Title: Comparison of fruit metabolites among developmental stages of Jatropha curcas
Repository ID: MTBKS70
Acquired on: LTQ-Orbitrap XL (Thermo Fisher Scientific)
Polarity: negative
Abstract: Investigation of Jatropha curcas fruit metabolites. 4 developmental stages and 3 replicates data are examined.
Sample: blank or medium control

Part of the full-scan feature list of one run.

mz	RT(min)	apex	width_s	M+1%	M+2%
387.967	26.47	3.1e4	18	-	-
214.134	26.50	4.4e4	53	-	-
347.082	26.53	5.6e4	39	-	-
162.839	26.53	4.8e4	102	-	-
304.099	26.53	3.4e4	12	-	-
577.282	26.56	5.4e4	21	-	-
385.081	26.56	4.9e4	32	-	-
160.842	26.56	3.7e4	11	-	-
577.057	26.56	3.7e4	16	-	-
577.176	26.59	4.3e4	11	-	-
520.050	26.62	3.3e4	39	-	-
577.357	26.65	4.3e4	7	-	-
575.111	26.65	3.7e4	34	-	-
188.708	26.67	5.0e4	726	-	-
146.938	26.70	5.5e4	141	-	-
867.289	26.70	4.0e4	25	-	-
1181.435	26.76	5.4e4	12	-	-
577.541	26.76	4.7e4	18	-	-
282.072	26.79	4.1e4	26	-	-
1041.607	26.79	3.6e4	14	-	-
188.708	26.85	5.4e4	676	-	-
829.315	26.85	4.9e4	19	-	-
577.216	26.85	4.9e4	21	-	-
348.109	26.85	4.7e4	16	-	-
421.261	26.88	3.4e4	35	-	-
173.118	26.91	7.0e4	35	-	-
188.710	26.91	5.6e4	623	-	-
577.273	26.91	3.9e4	18	-	-
577.047	26.91	3.5e4	19	-	-
577.495	26.94	3.9e4	23	-	-
348.090	26.97	6.5e4	21	-	-
281.957	26.97	4.2e4	25	-	-
267.967	26.97	3.7e4	76	-	-
661.388	27.00	3.7e4	12	-	-
1041.634	27.00	3.3e4	14	-	-
218.958	27.03	5.1e4	14	-	-
344.978	27.03	3.5e4	23	-	-
577.349	27.03	3.5e4	18	-	-
254.938	27.06	4.7e4	18	-	-
321.173	27.06	4.3e4	12	-	-
577.283	27.09	5.1e4	16	-	-
728.271	27.09	4.7e4	46	-	-
1041.611	27.09	4.3e4	42	-	-
316.947	27.09	3.9e4	49	-	-
484.076	27.09	3.6e4	14	-	-
364.891	27.09	3.4e4	28	-	-
577.378	27.09	3.3e4	18	-	-
283.954	27.12	2.8e4	9	-	-
720.195	27.15	3.8e4	19	-	-
289.183	27.15	3.5e4	55	-	-
219.845	27.15	3.3e4	28	-	-
577.407	27.18	3.8e4	16	-	-
511.033	27.18	3.4e4	48	-	-
282.073	27.20	4.9e4	16	-	-
385.081	27.20	4.5e4	18	-	-
387.968	27.20	4.0e4	42	-	-
577.099	27.23	4.8e4	12	-	-
577.178	27.23	4.4e4	32	-	-
575.111	27.23	4.2e4	28	-	-
321.173	27.26	4.0e4	35	-	-
577.190	27.26	3.9e4	14	-	-
964.505	27.26	3.5e4	19	-	-
198.969	27.29	6.7e4	42	-	-
1162.673	27.29	5.0e4	32	-	-
478.058	27.29	4.3e4	60	-	-
577.338	27.29	4.3e4	42	-	-
197.917	27.29	3.6e4	64	-	-
577.250	27.32	4.6e4	46	-	-
407.282	27.32	3.9e4	11	-	-
180.973	27.32	3.2e4	14	-	-
328.075	27.32	2.9e4	51	-	-
577.368	27.35	5.0e4	7	-	-
160.842	27.38	4.5e4	32	-	-
577.388	27.38	3.7e4	14	-	-
446.068	27.38	3.4e4	19	-	-
188.707	27.41	5.5e4	736	-	-
413.072	27.41	4.6e4	120	-	-
220.966	27.47	4.3e4	14	-	-
577.147	27.47	3.8e4	9	-	-
510.939	27.47	3.7e4	11	-	-
577.162	27.47	3.7e4	14	-	-
248.960	27.47	3.5e4	23	-	-
188.735	27.47	2.9e4	18	-	-
329.071	27.47	2.8e4	25	-	-
577.081	27.50	4.7e4	12	-	-
441.071	27.50	3.6e4	65	-	-
878.332	27.56	3.8e4	19	-	-
417.092	27.62	4.4e4	34	-	-
577.128	27.62	3.8e4	23	-	-
366.112	27.62	3.5e4	48	-	-
194.988	27.65	7.0e4	35	-	-
316.947	27.68	4.9e4	48	-	-
188.732	27.68	3.3e4	155	-	-
577.383	27.70	4.6e4	19	-	-
348.087	27.70	3.9e4	21	-	-
1100.678	27.73	6.6e4	42	-	-
523.042	27.73	5.9e4	71	-	-
577.219	27.73	3.9e4	26	-	-
791.667	27.73	2.9e4	25	-	-
649.364	27.76	5.6e4	438	-	-
265.970	27.76	5.5e4	90	-	-
281.957	27.76	4.9e4	35	-	-
577.276	27.76	4.8e4	19	-	-
364.891	27.76	4.5e4	28	-	-
180.973	27.76	4.4e4	14	-	-
346.085	27.79	6.9e4	148	-	-
291.162	27.79	5.2e4	12	-	-
577.441	27.82	4.5e4	25	-	-
577.411	27.82	3.4e4	16	-	-
248.960	27.82	3.2e4	14	-	-
316.938	27.82	3.1e4	37	-	-
162.839	27.85	4.3e4	28	-	-
520.053	27.85	4.2e4	53	-	-
650.184	27.85	3.8e4	14	-	-
256.935	27.85	3.4e4	23	-	-
348.092	27.91	6.2e4	21	-	-
348.088	27.91	4.8e4	35	-	-
304.099	27.91	4.3e4	26	-	-
328.075	27.91	4.0e4	19	-	-
878.333	27.94	3.9e4	25	-	-
140.986	27.94	3.4e4	46	-	-
220.967	27.94	3.0e4	53	-	-
577.146	27.97	5.5e4	16	-	-
728.270	28.03	3.7e4	14	-	-
282.073	28.06	5.1e4	18	-	-
577.109	28.06	5.0e4	46	-	-
337.054	28.06	4.4e4	35	-	-
220.965	28.06	3.5e4	37	-	-
715.220	28.06	3.1e4	16	-	-
197.913	28.12	3.0e4	30	-	-
288.946	28.15	5.1e4	41	-	-
577.137	28.15	4.8e4	16	-	-
283.066	28.18	6.7e4	39	-	-
441.071	28.18	3.4e4	11	-	-
577.070	28.21	3.9e4	23	-	-
160.842	28.23	5.3e4	53	-	-
433.225	28.23	3.0e4	23	-	-
349.098	28.26	4.9e4	35	-	-
180.973	28.26	4.7e4	27	-	-
248.960	28.26	4.1e4	25	-	-
576.941	28.26	3.3e4	11	-	-
413.072	28.26	3.1e4	14	-	-
1137.657	28.29	4.0e4	25	-	-
576.864	28.35	5.4e4	7	-	-
964.504	28.35	4.1e4	7	-	-
576.925	28.35	4.1e4	11	-	-
595.068	28.38	6.1e4	44	-	-
364.891	28.38	3.7e4	39	-	-
295.985	28.41	6.9e4	39	-	-
573.067	28.44	5.2e4	34	-	-
867.291	28.44	3.5e4	49	-	-
128.959	28.44	2.9e4	18	-	-
180.989	28.47	5.1e4	49	-	-
1100.678	28.47	5.0e4	35	-	-
478.058	28.50	4.1e4	9	-	-
737.076	28.50	4.0e4	44	-	-
728.270	28.50	3.8e4	12	-	-
520.049	28.50	3.8e4	74	-	-
791.660	28.50	3.3e4	12	-	-
254.938	28.53	3.5e4	23	-	-
592.048	28.56	5.4e4	72	-	-
162.839	28.56	4.7e4	35	-	-
490.128	28.56	4.3e4	51	-	-
129.055	28.56	2.9e4	16	-	-
146.938	28.59	4.5e4	23	-	-
570.211	28.59	3.6e4	19	-	-
350.104	28.62	4.3e4	19	-	-
218.958	28.62	4.1e4	21	-	-
878.330	28.65	3.0e4	19	-	-
348.094	28.68	5.0e4	19	-	-
964.508	28.68	3.3e4	12	-	-
577.176	28.74	5.3e4	12	-	-
1137.653	28.74	3.6e4	34	-	-
188.710	28.77	5.5e4	653	-	-
140.986	28.77	3.9e4	12	-	-
417.230	28.77	3.7e4	64	-	-
577.312	28.79	4.7e4	26	-	-
348.109	28.79	4.7e4	19	-	-
577.379	28.79	3.6e4	14	-	-
577.215	28.82	4.0e4	25	-	-
479.124	28.82	3.9e4	21	-	-
867.291	28.82	3.9e4	21	-	-
218.965	28.85	4.9e4	16	-	-
577.266	28.85	3.6e4	19	-	-
720.194	28.88	4.1e4	23	-	-
188.738	28.88	3.2e4	62	-	-
327.816	28.88	3.0e4	14	-	-
1181.434	28.91	6.5e4	51	-	-
577.288	28.91	5.5e4	12	-	-
385.081	28.94	3.2e4	28	-	-
577.204	29.00	4.5e4	19	-	-
829.318	29.00	3.5e4	78	-	-
248.960	29.03	5.1e4	19	-	-
138.019	29.03	5.1e4	37	-	-
417.092	29.03	4.1e4	80	-	-
1163.677	29.03	3.6e4	11	-	-
446.068	29.03	3.5e4	35	-	-
281.957	29.03	3.4e4	46	-	-
185.001	29.03	3.1e4	23	-	-
577.169	29.06	5.2e4	7	-	-
433.235	29.06	3.7e4	23	-	-
220.966	29.06	3.5e4	25	-	-
441.072	29.06	3.3e4	9	-	-
728.236	29.06	3.1e4	26	-	-
444.971	29.09	3.3e4	39	-	-
197.918	29.09	3.1e4	26	-	-
337.054	29.09	2.9e4	16	-	-
478.058	29.15	3.9e4	25	-	-
160.842	29.15	3.7e4	28	-	-
350.104	29.15	3.2e4	23	-	-
577.137	29.18	6.0e4	21	-	-
577.230	29.18	4.9e4	32	-	-
878.332	29.21	4.4e4	46	-	-
867.289	29.21	3.7e4	16	-	-
576.904	29.24	4.0e4	30	-	-
577.052	29.27	5.8e4	25	-	-
576.929	29.27	4.1e4	9	-	-
413.072	29.27	2.8e4	11	-	-
146.938	29.29	5.6e4	79	-	-
1162.673	29.29	5.4e4	80	-	-
520.049	29.29	4.4e4	21	-	-
304.100	29.29	3.9e4	26	-	-
366.112	29.29	3.3e4	14	-	-
445.066	29.32	4.9e4	9	-	-
228.160	29.32	4.4e4	12	-	-
188.734	29.32	3.4e4	48	-	-
162.839	29.32	3.4e4	28	-	-
355.142	29.35	3.5e4	19	-	-
188.684	29.38	3.3e4	37	-	-
268.961	29.41	4.1e4	53	-	-
715.221	29.41	3.8e4	21	-	-
160.842	29.41	3.5e4	9	-	-
577.237	29.41	3.2e4	9	-	-
577.017	29.44	4.5e4	18	-	-
220.966	29.44	3.4e4	19	-	-
577.079	29.47	5.7e4	14	-	-
576.995	29.50	4.5e4	28	-	-
964.504	29.50	4.4e4	39	-	-
248.960	29.50	3.1e4	14	-	-
700.208	29.53	4.3e4	37	-	-
577.033	29.56	5.5e4	19	-	-
576.955	29.59	5.1e4	16	-	-
317.215	29.59	2.8e4	19	-	-
413.072	29.62	5.0e4	55	-	-
576.838	29.62	3.6e4	14	-	-
1324.649	29.62	3.3e4	16	-	-
592.049	29.65	5.6e4	16	-	-
829.314	29.65	4.2e4	12	-	-
1053.285	29.65	3.2e4	14	-	-
349.098	29.68	6.0e4	60	-	-
720.195	29.68	4.5e4	39	-	-
462.909	29.68	3.2e4	9	-	-
348.091	29.71	5.0e4	57	-	-
577.045	29.77	4.1e4	21	-	-
454.274	29.77	3.6e4	14	-	-
576.850	29.80	5.3e4	55	-	-
441.072	29.80	3.7e4	44	-	-
943.311	29.80	3.1e4	12	-	-
576.960	29.82	4.5e4	7	-	-
479.125	29.82	4.3e4	39	-	-
218.958	29.82	4.1e4	18	-	-
576.999	29.85	4.7e4	11	-	-
576.900	29.85	4.5e4	32	-	-
478.059	29.85	4.3e4	39	-	-
520.050	29.85	3.7e4	41	-	-
188.709	29.88	5.7e4	653	-	-
576.924	29.88	4.8e4	21	-	-
160.842	29.88	3.4e4	25	-	-
180.989	29.88	3.2e4	23	-	-
577.216	29.91	3.8e4	26	-	-
316.947	29.94	2.9e4	16	-	-
348.089	29.97	5.3e4	23	-	-
1041.633	29.97	4.8e4	19	-	-
573.067	29.97	4.6e4	51	-	-
570.211	29.97	4.3e4	60	-	-
265.970	30.00	3.6e4	14	-	-
383.137	30.00	3.4e4	51	-	-
728.271	30.00	3.3e4	37	-	-
140.986	30.00	2.9e4	26	-	-
1041.605	30.03	5.1e4	32	-	-
162.839	30.03	3.9e4	46	-	-
964.506	30.03	3.7e4	11	-	-
304.100	30.06	3.8e4	42	-	-
348.109	30.12	5.6e4	34	-	-
1162.673	30.12	4.1e4	26	-	-
226.994	30.12	3.3e4	18	-	-
173.118	30.15	6.6e4	19	-	-
576.793	30.15	4.9e4	19	-	-
576.883	30.15	3.7e4	37	-	-
355.142	30.15	3.0e4	19	-	-
337.054	30.21	4.1e4	65	-	-
364.892	30.21	3.6e4	34	-	-
661.390	30.21	3.6e4	12	-	-
248.960	30.21	3.2e4	12	-	-
180.989	30.24	4.3e4	34	-	-
520.054	30.27	4.0e4	12	-	-
867.290	30.27	3.5e4	21	-	-
829.318	30.30	3.8e4	37	-	-
964.503	30.32	4.9e4	23	-	-
494.122	30.32	3.7e4	23	-	-
573.067	30.35	5.4e4	26	-	-
328.075	30.35	4.9e4	127	-	-
576.834	30.35	4.4e4	39	-	-
218.958	30.35	4.0e4	26	-	-
1041.634	30.35	3.8e4	16	-	-
406.270	30.35	3.6e4	23	-	-
576.932	30.35	3.4e4	14	-	-
523.042	30.38	5.5e4	67	-	-
220.966	30.38	4.7e4	56	-	-
461.114	30.41	4.9e4	18	-	-
1324.648	30.41	3.4e4	11	-	-
220.967	30.41	3.1e4	19	-	-
387.968	30.44	4.1e4	14	-	-
867.290	30.47	3.5e4	21	-	-
444.971	30.50	6.3e4	19	-	-
160.842	30.50	4.9e4	16	-	-
678.396	30.53	3.5e4	28	-	-
394.975	30.53	3.1e4	34	-	-
520.049	30.56	4.8e4	14	-	-
577.061	30.56	4.3e4	16	-	-
478.059	30.56	3.9e4	25	-	-
570.211	30.59	5.7e4	35	-	-
215.128	30.62	5.5e4	11	-	-
359.047	30.62	4.2e4	12	-	-
197.913	30.62	2.9e4	39	-	-
348.109	30.65	4.6e4	28	-	-
577.037	30.68	5.8e4	14	-	-
162.839	30.68	3.9e4	67	-	-
188.679	30.68	3.0e4	60	-	-
649.191	30.71	6.0e4	65	-	-
188.708	30.71	5.3e4	676	-	-
577.154	30.71	4.7e4	12	-	-
317.215	30.71	3.7e4	28	-	-
364.891	30.77	3.1e4	14	-	-
577.084	30.80	3.4e4	14	-	-
407.264	30.80	3.1e4	12	-	-
1137.654	30.83	5.3e4	7	-	-
576.933	30.83	4.8e4	14	-	-
737.076	30.85	3.7e4	18	-	-
720.196	30.85	3.6e4	19	-	-
197.918	30.85	3.3e4	23	-	-
265.970	30.88	3.4e4	12	-	-
317.215	30.88	3.0e4	9	-	-
576.762	30.91	6.3e4	23	-	-
573.067	30.91	4.8e4	18	-	-
829.321	30.91	3.9e4	19	-	-
678.396	30.94	4.0e4	28	-	-
1162.674	30.97	4.8e4	62	-	-
1041.633	30.97	3.4e4	19	-	-
220.967	30.97	3.1e4	28	-	-
348.090	31.00	4.2e4	12	-	-
576.846	31.00	3.2e4	12	-	-
349.098	31.03	6.7e4	57	-	-
878.332	31.03	5.0e4	104	-	-
268.961	31.03	5.0e4	26	-	-
444.971	31.03	4.2e4	25	-	-
461.114	31.03	3.3e4	14	-	-
964.505	31.06	4.7e4	19	-	-
1324.647	31.06	4.0e4	37	-	-
1163.675	31.06	3.2e4	12	-	-
576.113	31.09	3.2e4	7	-	-
329.232	31.12	3.4e4	23	-	-
577.027	31.15	3.8e4	16	-	-
576.835	31.15	3.1e4	16	-	-
188.736	31.15	3.1e4	53	-	-
867.290	31.18	3.4e4	16	-	-
576.881	31.24	7.2e4	16	-	-
479.125	31.24	5.9e4	67	-	-
194.988	31.24	4.9e4	46	-	-
720.196	31.24	4.5e4	26	-	-
461.114	31.24	3.9e4	16	-	-
316.947	31.24	3.8e4	18	-	-
321.174	31.24	3.7e4	19	-	-
700.209	31.27	5.5e4	79	-	-
715.220	31.27	4.7e4	46	-	-
1041.603	31.30	4.1e4	19	-	-
576.984	31.33	4.3e4	30	-	-
964.504	31.33	3.9e4	58	-	-
294.982	31.36	3.6e4	16	-	-
281.957	31.36	3.1e4	14	-	-
404.254	31.38	3.5e4	37	-	-
188.736	31.38	3.1e4	62	-	-
576.113	31.38	3.0e4	9	-	-
317.215	31.41	4.6e4	34	-	-
197.917	31.41	3.5e4	28	-	-
791.670	31.41	2.9e4	55	-	-
577.037	31.44	5.7e4	26	-	-
441.071	31.47	4.7e4	39	-	-
348.109	31.47	4.1e4	14	-	-
349.098	31.50	6.1e4	74	-	-
348.090	31.50	5.3e4	14	-	-
576.963	31.50	5.2e4	19	-	-
576.861	31.50	4.2e4	14	-	-
209.085	31.53	6.3e4	7	-	-
248.960	31.53	5.5e4	30	-	-
627.232	31.53	3.9e4	35	-	-
520.214	31.53	3.0e4	14	-	-
444.089	31.56	5.1e4	129	-	-
348.092	31.56	3.4e4	9	-	-
443.068	31.56	2.9e4	19	-	-
